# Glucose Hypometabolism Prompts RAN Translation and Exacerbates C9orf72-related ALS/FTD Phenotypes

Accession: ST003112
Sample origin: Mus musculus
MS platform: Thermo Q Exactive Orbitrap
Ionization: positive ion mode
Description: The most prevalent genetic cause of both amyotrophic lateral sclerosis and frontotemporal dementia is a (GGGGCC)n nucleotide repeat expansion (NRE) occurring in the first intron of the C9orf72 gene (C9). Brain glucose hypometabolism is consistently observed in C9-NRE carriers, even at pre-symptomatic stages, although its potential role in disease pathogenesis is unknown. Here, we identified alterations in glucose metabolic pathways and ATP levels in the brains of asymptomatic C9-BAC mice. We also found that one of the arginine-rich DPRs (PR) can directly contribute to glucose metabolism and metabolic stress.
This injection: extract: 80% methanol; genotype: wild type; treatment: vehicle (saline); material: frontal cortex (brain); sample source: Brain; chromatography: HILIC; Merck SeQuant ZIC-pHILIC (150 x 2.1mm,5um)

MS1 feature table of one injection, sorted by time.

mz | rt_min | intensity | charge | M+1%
249.155 | 9.73 | 2.6e5 | - | -
116.107 | 9.73 | 1.3e5 | - | -
130.086 | 9.75 | 1.3e5 | - | -
91.052 | 9.75 | 5.7e4 | - | -
190.129 | 9.79 | 6.0e5 | - | -
186.105 | 9.79 | 2.2e5 | - | -
128.045 | 9.79 | 1.3e5 | - | -
114.062 | 9.79 | 1.3e5 | - | -
90.058 | 9.79 | 1.2e5 | - | -
130.061 | 9.79 | 1.1e5 | - | -
74.060 | 9.81 | 3.6e5 | - | -
161.091 | 9.81 | 1.4e5 | - | -
277.161 | 9.83 | 3.9e5 | - | -
222.054 | 9.83 | 2.2e5 | - | -
162.112 | 9.83 | 2.2e5 | - | -
176.040 | 9.83 | 1.7e5 | - | -
252.077 | 9.83 | 1.4e5 | - | -
198.042 | 9.83 | 1.2e5 | - | -
391.282 | 9.83 | 1.2e5 | - | -
285.082 | 9.83 | 9.9e4 | - | -
132.059 | 9.85 | 2.3e5 | - | -
133.060 | 9.85 | 2.2e5 | - | -
372.317 | 9.85 | 1.4e5 | - | -
132.112 | 9.85 | 1.3e5 | - | -
202.122 | 9.85 | 1.1e5 | - | -
195.122 | 9.85 | 9.7e4 | - | -
108.080 | 9.85 | 7.3e4 | - | -
120.080 | 9.85 | 7.1e4 | - | -
287.145 | 9.87 | 1.5e5 | - | -
185.164 | 9.87 | 1.4e5 | - | -
128.107 | 9.87 | 8.4e4 | - | -
132.104 | 9.89 | 1.7e5 | - | -
164.029 | 9.89 | 1.6e5 | - | -
137.070 | 9.89 | 1.2e5 | - | -
166.097 | 9.89 | 9.2e4 | - | -
227.060 | 9.89 | 3.1e4 | - | -
132.037 | 9.91 | 2.3e5 | - | -
206.077 | 9.91 | 1.1e5 | - | -
97.076 | 9.91 | 7.2e4 | - | -
105.042 | 9.94 | 3.6e5 | - | -
178.058 | 9.94 | 2.9e5 | - | -
200.040 | 9.94 | 1.0e5 | - | -
128.081 | 9.94 | 8.5e4 | - | -
198.112 | 9.94 | 8.2e4 | - | -
96.044 | 9.94 | 7.7e4 | - | -
269.038 | 9.96 | 3.4e5 | - | -
210.053 | 9.96 | 1.4e5 | - | -
291.020 | 9.96 | 1.3e5 | - | -
140.010 | 9.96 | 1.0e5 | - | -
115.086 | 9.96 | 8.9e4 | - | -
102.066 | 9.96 | 7.7e4 | - | -
279.117 | 9.96 | 6.9e4 | - | -
173.020 | 9.96 | 6.6e4 | - | -
106.086 | 9.96 | 6.5e4 | - | -
536.163 | 9.96 | 6.2e4 | - | -
120.055 | 9.96 | 5.9e4 | - | -
378.149 | 9.96 | 5.5e4 | - | -
109.076 | 9.96 | 2.8e4 | - | -
119.089 | 9.98 | 1.1e5 | - | -
90.091 | 9.98 | 9.6e4 | - | -
370.195 | 9.98 | 9.1e4 | - | -
162.075 | 9.98 | 8.9e4 | - | -
80.049 | 9.98 | 8.6e4 | - | -
235.024 | 9.98 | 7.7e4 | - | -
146.980 | 10.00 | 3.4e5 | - | -
234.076 | 10.00 | 1.9e5 | - | -
322.105 | 10.00 | 1.4e5 | - | -
113.071 | 10.00 | 6.9e4 | - | -
158.117 | 10.00 | 6.9e4 | - | -
279.099 | 10.00 | 2.8e4 | - | -
191.040 | 10.02 | 4.3e5 | - | -
345.077 | 10.02 | 4.3e5 | - | -
176.091 | 10.02 | 1.9e5 | - | -
165.050 | 10.02 | 1.6e5 | - | -
194.102 | 10.02 | 1.2e5 | - | -
207.123 | 10.02 | 1.1e5 | - | -
268.103 | 10.02 | 8.6e4 | - | -
259.091 | 10.02 | 6.6e4 | - | -
124.039 | 10.02 | 6.2e4 | - | -
228.231 | 10.02 | 5.6e4 | - | -
114.055 | 10.02 | 5.4e4 | - | -
100.112 | 10.02 | 5.1e4 | - | -
124.112 | 10.02 | 3.8e4 | - | -
185.032 | 10.04 | 4.6e5 | - | -
110.071 | 10.04 | 4.4e5 | 1 | 13
367.148 | 10.04 | 4.2e5 | - | -
349.116 | 10.04 | 3.0e5 | 1 | 23
184.096 | 10.04 | 2.9e5 | - | -
315.126 | 10.04 | 2.8e5 | - | -
245.106 | 10.04 | 2.5e5 | - | -
151.047 | 10.04 | 2.0e5 | - | -
161.092 | 10.04 | 1.7e5 | - | -
278.124 | 10.04 | 1.5e5 | - | -
169.985 | 10.04 | 1.4e5 | - | -
126.127 | 10.04 | 1.3e5 | - | -
175.107 | 10.04 | 1.2e5 | - | -
316.054 | 10.04 | 1.1e5 | - | -
246.180 | 10.04 | 8.4e4 | - | -
172.115 | 10.04 | 7.7e4 | - | -
302.145 | 10.04 | 6.6e4 | - | -
131.117 | 10.04 | 6.5e4 | - | -
112.087 | 10.06 | 3.1e5 | - | -
157.073 | 10.06 | 1.7e5 | - | -
565.154 | 10.06 | 1.4e5 | - | -
177.099 | 10.06 | 9.7e4 | - | -
389.343 | 10.06 | 9.2e4 | - | -
198.123 | 10.06 | 9.1e4 | - | -
186.123 | 10.06 | 7.7e4 | - | -
199.180 | 10.06 | 6.6e4 | - | -
84.080 | 10.06 | 6.1e4 | - | -
190.118 | 10.08 | 5.6e5 | - | -
358.163 | 10.08 | 2.1e5 | - | -
544.100 | 10.08 | 1.6e5 | - | -
181.162 | 10.08 | 1.4e5 | - | -
794.127 | 10.08 | 1.2e5 | - | -
114.127 | 10.08 | 8.4e4 | - | -
174.127 | 10.08 | 8.4e4 | - | -
104.063 | 10.10 | 2.3e5 | - | -
111.055 | 10.10 | 2.0e5 | - | -
173.091 | 10.10 | 1.3e5 | - | -
159.157 | 10.10 | 1.1e5 | - | -
815.180 | 10.10 | 1.0e5 | - | -
159.112 | 10.10 | 9.6e4 | - | -
368.152 | 10.10 | 9.4e4 | - | -
308.090 | 10.10 | 9.2e4 | - | -
130.043 | 10.12 | 5.1e5 | - | -
130.042 | 10.12 | 3.2e5 | - | -
112.050 | 10.12 | 2.3e5 | - | -
102.091 | 10.12 | 9.8e4 | - | -
172.152 | 10.12 | 9.4e4 | - | -
112.112 | 10.12 | 9.0e4 | - | -
108.011 | 10.14 | 4.2e5 | - | -
80.049 | 10.14 | 1.9e5 | - | -
260.134 | 10.14 | 1.3e5 | - | -
146.165 | 10.14 | 1.3e5 | - | -
205.129 | 10.14 | 1.2e5 | - | -
216.062 | 10.14 | 1.1e5 | - | -
294.072 | 10.14 | 1.1e5 | - | -
89.059 | 10.16 | 1.3e5 | - | -
127.086 | 10.17 | 5.9e5 | - | -
668.187 | 10.17 | 5.1e5 | - | -
793.200 | 10.17 | 3.7e5 | - | -
145.097 | 10.17 | 3.5e5 | - | -
648.135 | 10.17 | 3.1e5 | - | -
104.081 | 10.17 | 2.5e5 | - | -
104.059 | 10.17 | 2.3e5 | - | -
126.004 | 10.17 | 2.1e5 | - | -
104.079 | 10.17 | 2.1e5 | - | -
750.194 | 10.17 | 2.1e5 | - | -
810.129 | 10.17 | 1.9e5 | - | -
649.129 | 10.19 | 4.0e5 | - | -
625.181 | 10.19 | 3.1e5 | - | -
419.086 | 10.19 | 2.2e5 | - | -
126.035 | 10.19 | 2.0e5 | - | -
250.139 | 10.19 | 1.9e5 | - | -
75.031 | 10.19 | 3.9e4 | - | -
131.047 | 10.21 | 4.0e5 | - | -
126.030 | 10.21 | 3.3e5 | - | -
918.215 | 10.21 | 1.2e5 | - | -
400.027 | 10.21 | 4.4e4 | - | -
71.902 | 10.21 | 4.2e4 | - | -
897.161 | 10.23 | 5.8e5 | 1 | 31
354.098 | 10.23 | 3.8e5 | - | -
158.096 | 10.23 | 2.1e5 | - | -
168.047 | 10.23 | 2.0e5 | - | -
979.167 | 10.23 | 1.9e5 | - | -
149.077 | 10.23 | 1.4e5 | - | -
147.051 | 10.23 | 1.4e5 | - | -
130.021 | 10.23 | 1.3e5 | - | -
348.069 | 10.23 | 5.4e4 | - | -
854.155 | 10.25 | 3.2e5 | - | -
751.092 | 10.25 | 2.9e5 | - | -
643.104 | 10.25 | 2.4e5 | - | -
149.037 | 10.25 | 2.1e5 | - | -
215.069 | 10.25 | 2.1e5 | - | -
247.095 | 10.25 | 1.8e5 | - | -
773.073 | 10.25 | 1.5e5 | - | -
876.104 | 10.25 | 1.4e5 | - | -
395.072 | 10.25 | 1.4e5 | - | -
80.964 | 10.25 | 1.4e5 | - | -
144.048 | 10.25 | 1.3e5 | - | -
144.045 | 10.25 | 1.2e5 | - | -
74.096 | 10.27 | 3.6e5 | - | -
252.034 | 10.27 | 3.6e5 | - | -
523.046 | 10.27 | 2.4e5 | - | -
82.065 | 10.27 | 2.0e5 | - | -
87.041 | 10.27 | 1.5e5 | - | -
753.088 | 10.27 | 1.5e5 | - | -
126.029 | 10.29 | 4.2e5 | - | -
398.031 | 10.29 | 3.0e5 | - | -
107.070 | 10.29 | 2.5e5 | - | -
130.086 | 10.29 | 2.2e5 | - | -
176.091 | 10.31 | 2.4e5 | - | -
413.175 | 10.31 | 2.0e5 | - | -
560.140 | 10.31 | 1.7e5 | - | -
189.030 | 10.31 | 1.7e5 | - | -
435.126 | 10.31 | 1.6e5 | - | -
207.018 | 10.31 | 1.6e5 | - | -
104.042 | 10.31 | 1.3e5 | - | -
211.074 | 10.31 | 1.2e5 | - | -
685.153 | 10.31 | 1.0e5 | - | -
149.999 | 10.31 | 9.1e4 | - | -
648.060 | 10.31 | 4.8e4 | - | -
107.078 | 10.31 | 4.3e4 | - | -
201.015 | 10.33 | 1.5e5 | - | -
273.017 | 10.33 | 1.4e5 | - | -
186.123 | 10.33 | 7.8e4 | - | -
316.125 | 10.33 | 3.6e4 | - | -
132.081 | 10.35 | 3.2e5 | - | -
74.060 | 10.35 | 1.7e5 | - | -
699.105 | 10.35 | 1.3e5 | - | -
102.066 | 10.35 | 1.1e5 | - | -
130.056 | 10.35 | 9.5e4 | - | -
108.080 | 10.35 | 7.7e4 | - | -
112.075 | 10.35 | 4.1e4 | - | -
140.106 | 10.37 | 1.4e5 | - | -
456.180 | 10.37 | 1.3e5 | - | -
189.086 | 10.37 | 1.2e5 | - | -
99.055 | 10.37 | 1.1e5 | - | -
279.100 | 10.37 | 3.6e4 | - | -
248.034 | 10.37 | 3.4e4 | - | -
248.112 | 10.37 | 2.6e4 | - | -
168.043 | 10.39 | 2.2e5 | - | -
126.054 | 10.39 | 1.7e5 | - | -
265.084 | 10.39 | 1.6e5 | - | -
166.086 | 10.39 | 1.5e5 | - | -
391.282 | 10.39 | 1.3e5 | - | -
165.050 | 10.39 | 1.1e5 | - | -
172.152 | 10.39 | 1.0e5 | - | -
174.127 | 10.39 | 9.5e4 | - | -
128.106 | 10.39 | 9.3e4 | - | -
136.075 | 10.39 | 9.3e4 | - | -
205.117 | 10.39 | 7.2e4 | - | -
140.070 | 10.39 | 7.0e4 | - | -
120.080 | 10.39 | 6.3e4 | - | -
124.087 | 10.41 | 3.5e5 | - | -
266.122 | 10.41 | 2.9e5 | 1 | 25
201.053 | 10.41 | 2.4e5 | - | -
332.094 | 10.41 | 1.1e5 | - | -
508.103 | 10.41 | 8.1e4 | - | -
163.977 | 10.41 | 7.5e4 | - | -
132.071 | 10.43 | 3.0e5 | - | -
215.157 | 10.43 | 2.6e5 | - | -
332.560 | 10.43 | 1.8e5 | - | -
258.074 | 10.43 | 1.8e5 | - | -
241.048 | 10.43 | 8.5e4 | - | -
209.016 | 10.43 | 6.3e4 | - | -
198.168 | 10.43 | 6.0e4 | - | -
97.076 | 10.43 | 5.7e4 | - | -
290.268 | 10.43 | 4.7e4 | - | -
161.128 | 10.45 | 3.8e5 | - | -
789.128 | 10.45 | 2.8e5 | 1 | 31
291.154 | 10.45 | 1.8e5 | - | -
236.123 | 10.45 | 1.5e5 | - | -
185.164 | 10.45 | 1.5e5 | - | -
73.789 | 10.45 | 1.3e5 | - | -
116.106 | 10.45 | 1.1e5 | - | -
914.141 | 10.45 | 8.4e4 | - | -
119.058 | 10.45 | 7.9e4 | - | -
104.078 | 10.45 | 7.3e4 | - | -
152.070 | 10.45 | 7.0e4 | - | -
134.057 | 10.45 | 6.0e4 | - | -
149.070 | 10.45 | 6.0e4 | - | -
131.081 | 10.45 | 5.9e4 | - | -
73.788 | 10.45 | 5.2e4 | - | -
144.101 | 10.45 | 4.8e4 | - | -
142.086 | 10.45 | 4.6e4 | - | -
264.129 | 10.45 | 2.8e4 | - | -
87.055 | 10.47 | 1.8e5 | - | -
167.081 | 10.47 | 8.7e4 | - | -
246.021 | 10.47 | 5.7e4 | - | -
189.097 | 10.47 | 5.5e4 | - | -
124.112 | 10.47 | 4.8e4 | - | -
863.113 | 10.47 | 4.6e4 | - | -
164.128 | 10.47 | 4.2e4 | - | -
182.047 | 10.47 | 4.1e4 | - | -
246.155 | 10.49 | 2.6e5 | 1 | 13
126.054 | 10.49 | 2.3e5 | - | -
181.108 | 10.49 | 2.1e5 | - | -
116.034 | 10.49 | 1.5e5 | - | -
591.104 | 10.49 | 9.9e4 | - | -
157.060 | 10.49 | 7.2e4 | - | -
117.102 | 10.49 | 6.6e4 | - | -
333.062 | 10.49 | 6.5e4 | - | -
147.092 | 10.49 | 6.5e4 | - | -
186.185 | 10.49 | 6.1e4 | - | -
155.042 | 10.49 | 5.1e4 | - | -
228.231 | 10.49 | 5.0e4 | - | -
686.095 | 10.49 | 4.8e4 | - | -
185.032 | 10.49 | 4.6e4 | - | -
100.050 | 10.49 | 4.3e4 | - | -
210.087 | 10.51 | 4.6e5 | 1 | 13
228.110 | 10.51 | 2.7e5 | - | -
146.165 | 10.51 | 9.3e4 | - | -
204.133 | 10.51 | 9.1e4 | - | -
488.073 | 10.51 | 8.0e4 | - | -
164.081 | 10.51 | 6.5e4 | - | -
233.914 | 10.51 | 6.2e4 | - | -
172.169 | 10.51 | 5.4e4 | - | -
101.034 | 10.51 | 4.6e4 | - | -
288.064 | 10.51 | 4.5e4 | - | -
88.112 | 10.51 | 4.4e4 | - | -
542.065 | 10.51 | 3.9e4 | - | -
117.065 | 10.53 | 3.8e5 | - | -
216.054 | 10.53 | 1.6e5 | - | -
358.163 | 10.53 | 1.6e5 | - | -
329.147 | 10.53 | 1.2e5 | - | -
466.090 | 10.53 | 1.0e5 | - | -
209.103 | 10.53 | 8.6e4 | - | -
288.118 | 10.53 | 7.3e4 | - | -
168.065 | 10.53 | 5.8e4 | - | -
319.125 | 10.53 | 5.7e4 | - | -
276.165 | 10.53 | 5.4e4 | - | -
247.139 | 10.53 | 4.4e4 | - | -
150.083 | 10.53 | 4.2e4 | - | -
214.098 | 10.53 | 3.9e4 | - | -
185.103 | 10.53 | 3.5e4 | - | -
74.096 | 10.55 | 3.4e5 | - | -
341.076 | 10.55 | 1.6e5 | - | -
249.095 | 10.55 | 1.2e5 | - | -
173.020 | 10.55 | 1.2e5 | - | -
362.131 | 10.55 | 1.1e5 | - | -
158.117 | 10.55 | 8.5e4 | - | -
146.081 | 10.55 | 7.8e4 | - | -
163.071 | 10.55 | 7.1e4 | - | -
556.131 | 10.55 | 7.1e4 | - | -
169.079 | 10.55 | 6.9e4 | - | -
442.168 | 10.55 | 6.7e4 | - | -
879.168 | 10.55 | 6.5e4 | - | -
270.147 | 10.55 | 5.7e4 | - | -
133.082 | 10.55 | 5.5e4 | - | -
420.161 | 10.55 | 5.1e4 | - | -
120.055 | 10.55 | 4.8e4 | - | -
235.912 | 10.55 | 4.7e4 | - | -
109.076 | 10.55 | 4.4e4 | - | -
319.039 | 10.55 | 4.2e4 | - | -
230.139 | 10.55 | 3.9e4 | - | -
151.086 | 10.55 | 3.8e4 | - | -
123.091 | 10.55 | 3.5e4 | - | -
106.077 | 10.55 | 3.5e4 | - | -
125.107 | 10.55 | 3.2e4 | - | -
147.071 | 10.57 | 2.9e5 | - | -
427.149 | 10.57 | 1.8e5 | - | -
438.200 | 10.57 | 1.4e5 | - | -
234.076 | 10.57 | 1.3e5 | - | -
343.163 | 10.57 | 1.0e5 | - | -
217.060 | 10.57 | 9.2e4 | - | -
254.018 | 10.57 | 8.1e4 | - | -
681.145 | 10.57 | 7.3e4 | - | -
401.213 | 10.57 | 5.9e4 | - | -
206.113 | 10.57 | 5.5e4 | - | -
152.081 | 10.57 | 5.3e4 | - | -
139.086 | 10.57 | 4.8e4 | - | -
174.087 | 10.57 | 3.2e4 | - | -
146.980 | 10.59 | 3.7e5 | - | -
222.054 | 10.59 | 1.5e5 | - | -
150.076 | 10.59 | 1.2e5 | - | -
294.039 | 10.59 | 1.1e5 | - | -
646.173 | 10.59 | 8.3e4 | - | -
132.065 | 10.59 | 7.7e4 | - | -
771.186 | 10.59 | 7.4e4 | - | -
360.139 | 10.59 | 6.4e4 | - | -
301.186 | 10.59 | 6.3e4 | - | -
399.233 | 10.59 | 5.9e4 | - | -
128.081 | 10.59 | 5.8e4 | - | -
272.170 | 10.59 | 5.5e4 | - | -
112.112 | 10.59 | 5.3e4 | - | -
124.075 | 10.59 | 5.0e4 | - | -
220.081 | 10.59 | 4.6e4 | - | -
304.174 | 10.59 | 4.5e4 | - | -
97.039 | 10.59 | 4.4e4 | - | -
136.112 | 10.59 | 4.3e4 | - | -
172.071 | 10.59 | 4.1e4 | - | -
129.102 | 10.59 | 4.0e4 | - | -
134.071 | 10.59 | 4.0e4 | - | -
453.099 | 10.61 | 1.6e5 | - | -
320.035 | 10.61 | 1.5e5 | - | -
156.082 | 10.61 | 1.4e5 | - | -
218.149 | 10.61 | 1.3e5 | - | -
195.002 | 10.61 | 1.3e5 | - | -
578.113 | 10.61 | 9.4e4 | - | -
165.113 | 10.61 | 5.6e4 | - | -
155.117 | 10.61 | 5.3e4 | - | -
179.063 | 10.61 | 5.3e4 | - | -
124.039 | 10.61 | 5.1e4 | - | -
213.123 | 10.61 | 4.7e4 | - | -
236.112 | 10.61 | 4.4e4 | - | -
82.048 | 10.61 | 4.2e4 | - | -
244.165 | 10.61 | 3.6e4 | - | -
168.076 | 10.61 | 3.5e4 | - | -
215.093 | 10.61 | 3.5e4 | - | -
250.050 | 10.61 | 3.2e4 | - | -
231.064 | 10.63 | 2.4e5 | - | -
250.092 | 10.63 | 1.8e5 | - | -
156.069 | 10.63 | 1.2e5 | - | -
473.118 | 10.63 | 1.2e5 | - | -
115.086 | 10.63 | 9.7e4 | - | -
323.144 | 10.63 | 7.7e4 | - | -
350.119 | 10.63 | 7.4e4 | - | -
260.026 | 10.63 | 6.9e4 | - | -
